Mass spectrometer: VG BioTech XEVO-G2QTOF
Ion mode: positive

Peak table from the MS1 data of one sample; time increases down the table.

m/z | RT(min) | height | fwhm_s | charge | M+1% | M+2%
117.090 | 2.84 | 2.8e2 | 1 | - | - | -
399.122 | 2.84 | 3.2e2 | 1 | - | - | -
181.058 | 2.84 | 2.8e2 | 1 | - | - | -
163.041 | 2.85 | 3.3e2 | 2 | - | - | -
374.070 | 2.85 | 6.4e2 | 0 | - | - | -
380.057 | 2.85 | 3.8e2 | 1 | - | - | -
474.968 | 2.85 | 3.6e2 | 1 | - | - | -
325.101 | 2.85 | 3.5e2 | 1 | - | - | -
326.086 | 2.85 | 3.0e2 | 1 | - | - | -
164.036 | 2.86 | 3.7e2 | 3 | - | - | -
358.100 | 2.86 | 3.4e2 | 2 | - | - | -
537.133 | 2.86 | 3.6e2 | 1 | - | - | -
616.083 | 2.86 | 3.5e2 | 1 | 1 | 58 | 23
477.983 | 2.86 | 2.9e2 | 1 | - | - | -
279.098 | 2.86 | 2.7e2 | 1 | - | - | -
325.096 | 2.86 | 5.3e2 | 2 | - | - | -
763.163 | 2.86 | 4.3e2 | 2 | - | - | -
380.064 | 2.86 | 4.8e2 | 1 | - | - | -
326.096 | 2.87 | 2.8e2 | 1 | - | - | -
196.046 | 2.87 | 3.8e2 | 1 | - | - | -
380.056 | 2.87 | 3.7e2 | 1 | - | - | -
475.979 | 2.87 | 4.7e2 | 3 | - | - | -
474.976 | 2.87 | 3.0e2 | 2 | - | - | -
475.986 | 2.88 | 3.1e2 | 1 | - | - | -
181.051 | 2.88 | 4.1e2 | 1 | - | - | -
191.036 | 2.89 | 3.9e2 | 1 | - | - | -
343.113 | 2.89 | 3.6e2 | 1 | - | - | -
130.967 | 2.89 | 3.2e2 | 3 | - | - | -
395.022 | 2.90 | 5.5e2 | 1 | 1 | 27 | -
158.002 | 2.90 | 3.7e2 | 1 | - | - | -
188.075 | 2.92 | 2.9e2 | 1 | - | - | -
186.957 | 2.93 | 5.9e2 | 4 | - | - | -
110.021 | 2.93 | 5.4e2 | 1 | - | - | -
395.011 | 2.93 | 3.5e2 | 1 | - | - | -
180.054 | 2.93 | 3.3e2 | 1 | - | - | -
158.093 | 2.93 | 3.0e2 | 1 | - | - | -
342.107 | 2.94 | 3.4e2 | 2 | - | - | -
158.082 | 2.94 | 3.3e2 | 1 | - | - | -
111.020 | 2.95 | 4.4e2 | 2 | - | - | -
158.004 | 2.96 | 4.7e2 | 2 | 1 | 13 | -
